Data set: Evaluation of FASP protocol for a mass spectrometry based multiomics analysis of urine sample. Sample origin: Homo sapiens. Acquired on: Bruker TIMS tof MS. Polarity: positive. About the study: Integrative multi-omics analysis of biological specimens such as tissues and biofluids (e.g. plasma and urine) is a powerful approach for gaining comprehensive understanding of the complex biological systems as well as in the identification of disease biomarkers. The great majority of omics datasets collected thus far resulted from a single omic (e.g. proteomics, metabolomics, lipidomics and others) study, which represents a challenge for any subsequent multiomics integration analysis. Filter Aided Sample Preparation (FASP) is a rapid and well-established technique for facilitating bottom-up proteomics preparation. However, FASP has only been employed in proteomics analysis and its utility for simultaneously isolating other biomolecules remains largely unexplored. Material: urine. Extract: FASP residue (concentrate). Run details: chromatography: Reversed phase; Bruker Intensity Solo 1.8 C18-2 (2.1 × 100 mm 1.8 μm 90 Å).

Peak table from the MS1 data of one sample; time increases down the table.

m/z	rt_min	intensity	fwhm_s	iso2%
1133.4462	0.08	2.9e3	3	-
1088.1211	0.08	4.2e3	3	-
288.9208	0.10	2.7e3	4	-
441.3196	0.45	2.1e3	24	-
145.0340	0.67	2.7e3	6	-
244.9815	0.70	2.5e3	7	-
234.9606	0.71	3.3e3	7	18
185.0653	0.71	3.0e3	7	-
218.9830	0.71	2.3e3	6	21
56.9647	0.72	1.0e4	7	-
40.9698	0.72	9.4e3	6	-
216.9498	0.72	9.0e3	7	-
70.9795	0.72	7.5e3	6	-
232.9273	0.72	7.2e3	7	-
234.1801	0.72	4.3e3	6	-
348.9404	0.72	2.5e3	6	-
260.0152	0.72	2.4e3	6	-
189.0965	0.73	7.7e3	7	-
187.0809	0.73	7.4e3	6	-
259.0143	0.73	7.1e3	6	-
128.0249	0.73	6.4e3	6	-
274.9729	0.73	3.8e3	6	-
84.0352	0.73	3.1e3	5	-
81.0185	0.73	2.8e3	6	-
131.0366	0.73	2.1e3	7	-
261.0297	0.74	1.1e4	6	-
69.9829	0.74	6.9e3	6	-
184.9597	0.74	6.5e3	6	11
277.0071	0.74	5.6e3	6	-
303.0763	0.74	4.9e3	6	-
262.0309	0.74	4.8e3	6	-
129.0211	0.74	4.7e3	7	-
39.9621	0.74	4.0e3	5	-
301.0607	0.74	3.8e3	5	34
263.0278	0.74	3.8e3	6	-
99.0287	0.74	3.5e3	5	-
55.9567	0.74	3.4e3	7	-
299.0451	0.74	2.8e3	5	-
88.9524	0.74	2.8e3	6	-
130.0405	0.74	2.8e3	6	-
540.8790	0.74	2.7e3	5	-
190.0984	0.74	2.4e3	6	-
59.0490	0.74	2.4e3	7	-
304.0782	0.74	2.2e3	6	-
245.0172	0.75	1.1e4	5	-
426.8993	0.75	8.7e3	5	-
183.9628	0.75	6.5e3	6	-
140.9166	0.75	4.6e3	6	-
428.8978	0.75	4.0e3	5	31
170.9270	0.75	3.1e3	7	-
44.0494	0.75	3.0e3	4	-
330.9294	0.75	2.8e3	6	-
200.9725	0.75	2.7e3	5	-
398.9045	0.75	2.6e3	6	52
476.8648	0.75	2.5e3	6	-
542.8771	0.75	2.4e3	5	-
572.8340	0.76	9.3e3	5	36
556.8565	0.76	8.7e3	5	53
274.9915	0.76	6.8e3	6	21
588.8112	0.76	5.5e3	5	26
427.9004	0.76	5.1e3	5	-
230.8892	0.76	3.7e3	6	-
362.8845	0.76	3.6e3	6	-
686.8140	0.76	2.6e3	5	-
474.8314	0.77	7.9e3	5	-
346.9074	0.77	4.2e3	6	17
218.9098	0.77	4.1e3	6	-
364.9181	0.77	2.6e3	6	-
284.9248	0.77	2.1e3	6	-
266.9264	0.79	7.3e3	5	19
480.8473	0.79	3.2e3	5	-
412.8603	0.79	2.7e3	5	-
402.9001	0.80	1.1e4	4	20
334.9129	0.80	1.1e4	5	23
318.9363	0.80	6.7e3	5	23
282.9039	0.80	6.5e3	6	-
464.8706	0.80	4.2e3	5	19
396.8834	0.80	3.1e3	5	29
516.8806	0.80	2.3e3	5	-
730.7990	0.80	2.2e3	5	49
350.8899	0.81	9.9e3	5	15
470.8868	0.81	7.2e3	5	24
434.8505	0.81	7.0e3	5	-
532.8570	0.81	4.6e3	5	-
600.8448	0.81	3.7e3	4	33
548.8322	0.81	3.1e3	4	-
668.8305	0.81	2.7e3	4	-
606.8611	0.81	2.5e3	4	-
380.9040	0.81	2.5e3	5	-
386.9243	0.81	2.4e3	4	-
632.7947	0.81	2.3e3	4	-
662.8140	0.81	2.1e3	4	-
420.8959	0.81	2.1e3	5	-
486.8628	0.82	1.1e4	4	22
220.9331	0.82	9.1e3	6	-
502.8380	0.82	8.9e3	4	19
408.9178	0.82	5.2e3	4	-
554.8500	0.82	4.9e3	4	-
538.8741	0.82	4.4e3	4	-
204.9562	0.82	4.2e3	5	-
366.8640	0.82	4.1e3	5	-
518.8124	0.82	4.0e3	5	-
622.8361	0.82	4.0e3	4	23
616.8201	0.82	3.8e3	4	31
388.8544	0.82	3.6e3	5	-
570.8250	0.82	3.5e3	5	-
706.7985	0.82	2.9e3	5	-
690.8244	0.82	2.8e3	4	49
684.8063	0.82	2.6e3	5	-
752.7924	0.82	2.6e3	4	44
674.8483	0.82	2.3e3	3	-
236.9048	0.83	8.5e3	5	27
456.8422	0.83	8.1e3	4	-
356.9052	0.83	6.6e3	4	16
372.8796	0.83	6.5e3	4	-
508.8556	0.83	4.5e3	4	-
492.8813	0.83	4.2e3	4	-
576.8417	0.83	3.6e3	4	-
638.8115	0.83	3.3e3	4	-
644.8296	0.83	3.0e3	4	-
524.8298	0.83	2.9e3	4	-
472.8168	0.83	2.7e3	4	-
340.9304	0.83	2.6e3	5	-
560.8667	0.83	2.5e3	4	-
712.8164	0.83	2.5e3	4	-
758.8092	0.83	2.3e3	4	-
628.8542	0.83	2.3e3	4	-
592.8166	0.83	2.3e3	4	-
90.9764	0.84	1.1e4	7	-
336.8421	0.84	7.8e3	4	-
378.8989	0.84	5.3e3	4	-
394.8727	0.84	5.0e3	4	-
446.8860	0.84	4.4e3	4	-
462.8598	0.84	4.0e3	4	-
158.9634	0.84	3.8e3	4	-
362.9251	0.84	3.2e3	4	-
129.1381	0.84	2.9e3	8	-
410.8475	0.84	2.4e3	4	-
326.8858	0.84	2.3e3	4	-
378.8372	0.85	6.8e3	4	-
190.9112	0.85	5.2e3	4	-
362.8622	0.85	5.0e3	4	-
174.9373	0.85	4.3e3	4	-
106.9499	0.85	3.9e3	6	-
430.8495	0.85	3.8e3	2	-
84.0806	0.85	3.5e3	8	-
310.8506	0.85	3.5e3	2	-
276.8704	0.85	3.4e3	4	-
582.7983	0.85	3.1e3	3	-
514.8114	0.85	2.9e3	3	-
492.8183	0.85	2.5e3	3	-
566.8235	0.85	2.3e3	2	-
478.8357	0.85	2.2e3	4	-
598.7734	0.85	2.1e3	2	-
316.8678	0.86	7.6e3	4	-
40.9612	0.86	6.3e3	10	-
294.8758	0.86	4.7e3	2	-
124.9223	0.86	4.6e3	4	-
164.9202	0.86	4.1e3	11	-
446.8240	0.86	4.1e3	3	-
394.8118	0.86	3.8e3	4	-
400.8284	0.86	3.1e3	4	-
205.1540	0.86	2.8e3	6	-
452.8409	0.86	2.8e3	3	-
348.8163	0.86	2.7e3	4	-
498.8366	0.86	2.6e3	3	-
462.7978	0.86	2.5e3	4	-
384.8539	0.86	2.5e3	4	-
468.8151	0.86	2.5e3	4	-
536.8030	0.86	2.2e3	3	-
332.8414	0.87	6.0e3	3	-
203.2223	0.87	5.9e3	9	-
60.0806	0.87	4.8e3	6	-
300.8939	0.87	3.7e3	4	-
264.8443	0.88	1.1e4	2	-
250.8671	0.88	6.4e3	4	-
266.8416	0.88	4.9e3	3	-
234.8931	0.88	4.4e3	6	-
130.0857	0.88	2.5e3	5	-
226.8905	0.88	2.4e3	6	-
232.8961	0.89	9.9e3	6	-
211.1410	0.89	6.5e3	3	-
216.9219	0.89	5.3e3	6	-
294.8663	0.89	4.4e3	3	-
227.1151	0.89	3.5e3	4	-
243.1096	0.89	2.9e3	5	-
374.8256	0.89	2.2e3	2	-
296.8629	0.89	2.2e3	5	-
116.8905	0.90	3.3e3	13	-
278.8911	0.91	3.0e3	4	-
322.8260	0.91	2.2e3	5	-
196.8679	0.92	8.4e3	12	-
58.9532	0.92	2.5e3	8	-
180.8946	0.93	7.0e3	12	-
238.8521	0.93	5.1e3	10	-
212.8414	0.93	3.4e3	16	-
240.8389	0.93	3.2e3	13	-
312.7857	0.93	3.2e3	10	-
306.8397	0.93	2.6e3	6	-
98.9186	0.94	5.1e3	13	-
296.8120	0.94	3.1e3	8	-
240.8483	0.94	2.7e3	4	-
314.7826	0.95	2.5e3	10	-
222.8678	0.96	3.2e3	11	-
272.7946	0.96	2.6e3	11	-
254.8251	0.97	5.0e3	6	-
298.8094	0.97	2.5e3	8	-
270.7983	0.98	2.7e3	11	-
328.7593	0.98	2.1e3	9	-
98.9952	0.99	2.5e3	6	-
164.9287	1.00	2.2e3	8	-
306.7388	1.02	2.3e3	7	-
288.7678	1.03	3.6e3	11	-
82.9448	1.04	3.9e3	13	-
256.8140	1.04	3.7e3	12	-
304.7416	1.04	2.9e3	9	-
286.7708	1.04	2.7e3	10	-
302.7442	1.04	2.5e3	9	-
83.0214	1.05	5.6e3	7	-
238.8420	1.05	3.5e3	5	-
254.8164	1.05	3.4e3	6	-
224.8647	1.05	2.7e3	12	-
214.0556	1.06	3.4e3	8	-
179.0176	1.06	2.2e3	10	-
216.0138	1.06	3.3e3	17	-
207.0138	1.06	2.5e3	12	-
191.0313	1.07	5.3e3	6	-
221.0415	1.08	7.9e3	6	-
200.0401	1.08	2.4e3	18	-
196.9819	1.08	2.3e3	5	-
230.0296	1.09	4.8e3	9	-
156.0164	1.09	3.3e3	5	-
170.0917	1.09	3.2e3	9	-
176.0101	1.09	2.5e3	4	-
76.0755	1.10	1.1e4	8	-
203.0519	1.10	5.6e3	9	-
205.0674	1.10	3.7e3	7	-
257.0023	1.10	3.3e3	9	-
260.0520	1.10	2.9e3	5	-
194.9951	1.10	2.6e3	10	-
58.0650	1.11	7.1e3	10	-
241.0285	1.11	3.3e3	8	-
219.0465	1.11	2.2e3	6	-
188.1751	1.12	4.2e3	5	-
59.0728	1.13	2.6e3	8	-
262.1387	1.14	2.1e3	9	-
209.9800	1.15	3.4e3	8	-
291.1289	1.15	2.7e3	20	-
137.0702	1.15	2.4e3	6	-
362.1647	1.16	8.4e3	6	-
399.1432	1.16	4.8e3	6	-
194.0061	1.16	3.2e3	6	-
290.1448	1.16	2.7e3	13	-
86.0712	1.16	2.7e3	7	-
307.0643	1.18	5.9e3	5	38
256.0047	1.18	4.4e3	7	-
271.9784	1.19	4.0e3	7	-
323.0387	1.19	3.7e3	5	-
369.0609	1.20	4.2e3	6	-
357.2487	1.23	2.5e3	9	-
316.2078	1.23	2.2e3	6	-
225.1307	1.24	5.5e3	6	-
747.2751	1.24	2.5e3	9	-
241.1053	1.25	3.4e3	6	-
289.0667	1.25	2.5e3	3	-
158.1282	1.25	2.4e3	9	-
251.1107	1.27	6.9e3	8	-
247.1393	1.28	5.9e3	10	-
244.0785	1.28	4.9e3	14	-
267.0835	1.28	3.8e3	6	-
259.1394	1.28	3.2e3	13	-
302.1336	1.28	3.2e3	14	-
215.0524	1.28	2.6e3	14	-
272.0761	1.28	2.1e3	10	-
366.1075	1.29	3.4e3	11	-
172.1074	1.29	2.8e3	6	-
116.0701	1.29	2.5e3	8	-
351.0675	1.30	4.3e3	10	-
342.1398	1.30	2.2e3	9	-
381.0783	1.31	8.1e3	13	-
417.1966	1.31	7.1e3	8	-
335.1340	1.31	2.3e3	6	-
61.0395	1.32	7.5e3	24	-
264.1183	1.32	4.7e3	15	-
219.1700	1.32	3.6e3	9	-
335.0938	1.33	9.8e3	10	-
171.0759	1.33	4.4e3	11	-
187.0572	1.33	2.9e3	12	-
283.0893	1.33	2.5e3	11	-
189.1228	1.33	5.9e3	9	-
332.0942	1.33	5.1e3	18	-
277.0887	1.33	4.8e3	14	-
257.0738	1.33	3.6e3	13	-
295.1013	1.33	3.1e3	14	-
247.0918	1.34	3.6e3	18	-
330.0577	1.34	3.4e3	14	-
348.0682	1.34	2.5e3	19	-
453.1238	1.35	8.3e3	14	-
198.0870	1.35	4.0e3	9	-
379.0834	1.36	3.5e3	17	-
243.0969	1.37	7.7e3	13	-
656.1988	1.37	4.4e3	22	-
261.1073	1.37	3.3e3	10	-
310.1125	1.37	2.8e3	17	-
246.1076	1.38	7.9e3	11	-
163.0597	1.38	3.1e3	18	-
285.0683	1.38	2.4e3	15	-
409.0833	1.38	2.4e3	16	-
454.1269	1.38	2.2e3	14	-
314.0838	1.39	7.8e3	17	-
251.0997	1.39	6.4e3	10	-
197.0523	1.39	3.6e3	12	-
512.1957	1.39	3.2e3	29	-
589.1460	1.40	7.1e3	14	16
205.0817	1.40	2.7e3	14	-
342.1762	1.40	2.1e3	5	-
284.0844	1.41	2.9e3	13	-
697.2250	1.42	1.1e4	17	-
325.1117	1.44	4.4e3	21	-
258.1441	1.44	4.2e3	10	-
689.2085	1.44	3.2e3	14	-
330.1299	1.44	2.5e3	7	-
320.1077	1.45	4.5e3	17	-
238.0372	1.45	4.0e3	15	-
713.1986	1.45	3.5e3	14	-
420.1098	1.45	2.5e3	16	-
667.2271	1.45	2.2e3	13	-
286.0913	1.46	6.6e3	18	-
698.2283	1.46	4.2e3	13	-
380.1175	1.46	3.4e3	18	-
222.0966	1.46	2.6e3	22	-
275.0945	1.46	2.3e3	24	-
705.7880	1.46	2.1e3	9	-
176.1025	1.47	4.8e3	10	-
262.1028	1.47	4.5e3	14	-
349.0674	1.47	2.4e3	12	-
174.0868	1.47	2.3e3	10	-
263.0864	1.48	5.5e3	18	-
132.0649	1.48	4.6e3	12	-
384.1485	1.48	3.9e3	25	-
110.0595	1.48	3.1e3	11	-
527.1566	1.48	3.0e3	16	-
127.0497	1.49	1.0e4	10	-
248.1120	1.50	8.2e3	13	-
170.0918	1.50	6.6e3	9	-
81.0446	1.50	3.3e3	11	-
267.1077	1.50	2.7e3	9	-
201.1591	1.50	2.2e3	10	-
215.0157	1.50	8.2e3	16	-
219.0829	1.50	3.7e3	6	-
260.0941	1.50	3.5e3	7	-
68.0493	1.50	3.4e3	14	-
343.1226	1.50	2.3e3	18	-
124.0863	1.51	1.1e4	10	-
292.1018	1.51	1.0e4	32	-
204.1417	1.51	8.1e3	10	-
166.0968	1.51	6.3e3	9	-
161.1286	1.51	3.4e3	8	-
194.0918	1.52	3.5e3	10	-
684.2530	1.54	2.2e3	16	-
676.2463	1.55	5.1e3	23	-
318.1287	1.56	3.3e3	11	-
143.1174	1.56	6.6e3	9	-
300.1176	1.56	2.4e3	10	-
341.1003	1.57	4.9e3	9	-
231.0968	1.58	4.2e3	12	-
303.1175	1.58	2.8e3	8	-
242.0142	1.59	1.2e4	17	-
256.0916	1.59	9.6e3	10	-
454.1538	1.59	4.9e3	31	-
247.1285	1.59	2.8e3	11	-
203.0342	1.60	2.8e3	8	-
130.0856	1.60	2.8e3	18	-
173.0914	1.60	2.5e3	9	-
246.1441	1.60	2.3e3	10	-
378.1130	1.62	3.2e3	19	-
301.1496	1.62	2.4e3	9	-
277.0920	1.63	9.0e3	10	-
482.0995	1.63	2.2e3	14	-
181.0523	1.64	6.6e3	10	-
258.1077	1.65	2.9e3	20	-
275.0692	1.65	2.2e3	14	-
217.1719	1.67	6.4e3	8	-
69.0333	1.68	3.4e3	17	-
265.0844	1.69	5.1e3	17	-
286.1388	1.70	4.1e3	7	-
98.0960	1.70	3.5e3	19	-
189.1227	1.71	7.6e3	11	-
175.1435	1.71	4.6e3	9	-
126.0906	1.71	3.8e3	11	-
67.0539	1.71	2.3e3	14	-
239.1387	1.71	2.1e3	11	-
175.1181	1.73	2.5e3	10	-
158.0806	1.75	6.7e3	9	-
145.0488	1.76	9.9e3	10	-
200.1023	1.76	7.7e3	8	-
157.0968	1.76	2.5e3	9	-
223.1180	1.77	4.9e3	8	-
330.1185	1.77	3.6e3	10	-
291.1057	1.77	2.6e3	7	-
